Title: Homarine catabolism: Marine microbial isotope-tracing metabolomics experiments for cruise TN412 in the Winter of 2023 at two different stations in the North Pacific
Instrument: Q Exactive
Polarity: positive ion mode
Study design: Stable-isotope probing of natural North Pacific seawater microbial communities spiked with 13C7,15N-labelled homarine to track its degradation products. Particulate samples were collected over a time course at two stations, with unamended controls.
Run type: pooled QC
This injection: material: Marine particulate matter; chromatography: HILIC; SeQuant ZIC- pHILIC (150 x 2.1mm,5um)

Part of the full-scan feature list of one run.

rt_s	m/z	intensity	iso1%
909	219.978	3.3e4	-
912	236.985	1.8e5	-
913	251.985	5.2e4	-
913	222.009	4.8e4	-
913	161.971	3.8e4	-
913	257.267	3.5e4	-
915	124.087	1.7e5	-
915	96.089	1.5e5	-
917	62.982	2.4e5	-
917	262.888	2.0e5	-
917	73.077	1.7e5	-
917	101.071	1.3e5	-
917	257.932	1.1e5	-
917	183.965	9.4e4	-
917	140.082	7.4e4	-
917	112.087	6.9e4	28
917	240.906	6.0e4	-
917	112.051	4.1e4	-
917	139.988	3.8e4	-
917	122.547	3.1e4	-
918	60.058	4.7e4	-
919	75.056	2.8e5	-
919	164.128	3.9e4	-
921	98.072	3.1e5	-
921	85.077	1.7e5	-
921	103.087	6.9e4	-
922	700.869	4.3e4	-
923	60.045	1.4e5	-
925	95.050	1.1e5	-
925	470.882	1.1e5	21
925	494.869	3.4e4	-
925	815.861	3.3e4	-
926	486.859	4.6e4	-
926	585.875	4.1e4	-
926	716.845	3.2e4	-
927	125.071	7.3e4	-
927	257.933	6.4e4	-
927	60.058	4.8e4	-
928	371.865	3.7e4	-
929	269.035	8.5e4	-
929	475.837	5.7e4	-
929	94.546	5.2e4	-
929	161.096	4.3e4	-
929	299.931	3.8e4	-
929	168.044	3.6e4	-
930	396.914	8.1e4	-
930	297.898	6.4e4	-
930	322.947	5.7e4	-
930	281.920	5.3e4	-
930	312.041	5.1e4	-
930	112.051	5.0e4	-
930	220.133	4.6e4	-
930	167.047	3.4e4	-
930	112.175	3.3e4	-
931	95.019	3.6e4	-
933	262.888	1.3e5	-
933	240.957	8.1e4	-
933	303.902	6.5e4	-
933	401.869	5.9e4	-
933	60.058	5.0e4	-
934	84.012	7.7e4	-
934	325.884	3.1e4	-
934	382.838	3.1e4	-
935	94.547	3.9e4	-
936	338.924	3.5e4	-
937	224.979	2.0e5	-
938	195.025	1.1e5	-
938	81.045	5.5e4	-
938	217.007	4.1e4	-
938	268.993	3.4e4	-
939	60.058	4.8e4	-
940	123.056	3.1e4	-
941	273.948	4.6e4	-
942	216.095	4.8e4	-
942	319.880	3.1e4	-
943	95.050	1.4e5	-
943	203.150	7.9e4	-
944	233.112	4.5e4	-
946	92.037	3.0e5	-
946	199.930	5.0e4	-
948	226.976	3.7e4	-
949	94.546	4.5e4	-
950	204.913	4.1e4	-
950	282.970	4.0e4	-
951	95.050	1.5e5	-
951	164.921	1.5e5	-
951	74.061	1.3e5	-
951	257.921	5.6e4	-
953	114.119	5.2e4	-
953	258.955	4.4e4	-
953	172.116	4.3e4	-
954	256.887	5.3e4	-
954	60.058	4.7e4	-
954	241.943	4.2e4	-
954	281.936	3.6e4	-
955	201.963	4.2e4	-
956	223.945	1.1e5	-
956	238.889	4.4e4	-
956	298.947	3.4e4	-
957	239.923	5.5e4	-
957	198.896	4.7e4	-
961	368.098	4.6e4	-
961	240.909	3.5e4	-
962	222.911	9.5e4	-
963	313.144	3.5e4	-
964	60.058	4.5e4	-
968	94.546	4.6e4	-
970	112.051	3.3e4	-
974	91.030	3.4e4	-
975	143.011	3.9e4	-
976	308.091	3.8e4	-
978	95.050	1.2e5	-
980	103.087	4.5e4	-
981	92.037	3.0e5	-
982	282.030	5.3e4	-
985	272.970	9.3e4	-
985	94.546	5.1e4	-
985	124.087	1.7e5	-
985	165.067	1.7e5	-
985	180.045	1.4e5	-
985	140.082	6.8e4	-
986	85.077	1.1e5	-
986	101.985	4.9e4	-
987	91.055	9.2e4	-
988	166.065	2.4e5	-
988	124.087	1.6e5	-
988	182.024	7.5e4	-
988	116.017	5.2e4	-
991	143.049	1.6e5	-
991	140.021	6.8e4	-
991	203.956	4.9e4	-
992	92.037	2.8e5	-
993	102.034	8.3e4	-
993	112.051	3.8e4	-
996	189.160	2.7e5	-
998	168.044	4.2e4	-
999	95.050	1.2e5	-
999	133.097	7.7e4	-
999	88.076	2.7e5	-
999	60.058	5.6e4	-
1001	95.050	1.4e5	-
1002	120.973	1.9e5	-
1002	116.071	6.4e4	-
1008	86.097	8.4e4	-
1009	120.973	2.1e5	-
1009	216.095	3.7e4	-
1012	60.065	1.6e5	-
1017	165.071	6.1e4	-
1019	157.029	9.5e4	-
1020	124.037	3.5e4	-
1021	60.058	5.0e4	-
1022	121.973	3.1e4	-
1029	137.984	1.1e5	-
1031	102.034	8.5e4	-
1033	60.058	4.9e4	-
1033	163.033	3.8e4	-
1036	218.955	3.4e4	-
1036	112.051	3.1e4	-
1037	96.081	5.2e4	-
1037	94.546	4.6e4	-
1039	98.072	2.1e5	-
1039	124.044	1.9e5	-
1042	92.037	2.6e5	-
1044	60.058	4.0e4	-
1045	95.050	1.5e5	-
1049	309.041	2.2e5	-
1050	94.046	3.2e5	-
1050	60.058	4.1e4	-
1050	339.264	3.5e4	-
1053	136.950	5.4e4	-
1053	94.547	3.6e4	-
1055	62.061	2.6e5	-
1055	187.945	3.8e4	-
1059	90.526	5.7e4	-
1060	95.050	1.7e5	-
1060	354.099	3.2e4	-
1061	60.058	4.6e4	-
1062	92.037	2.7e5	-
1064	216.095	6.2e4	-
1065	244.935	8.9e4	-
1066	137.984	8.3e4	-
1067	119.069	1.4e5	-
1067	84.012	1.1e5	-
1068	95.050	1.9e5	-
1068	326.884	4.1e4	-
1071	88.076	2.7e5	-
1071	236.073	4.3e4	-
1072	83.061	2.6e5	-
1072	284.927	5.9e4	-
1073	268.893	5.8e4	-
1073	60.058	4.2e4	-
1074	62.982	1.9e5	-
1074	95.050	1.8e5	-
1074	202.922	1.7e5	-
1074	292.908	6.4e4	-
1074	136.950	5.7e4	-
1074	168.946	5.4e4	-
1074	188.942	4.2e4	-
1074	112.051	3.9e4	-
1075	103.051	3.5e4	-
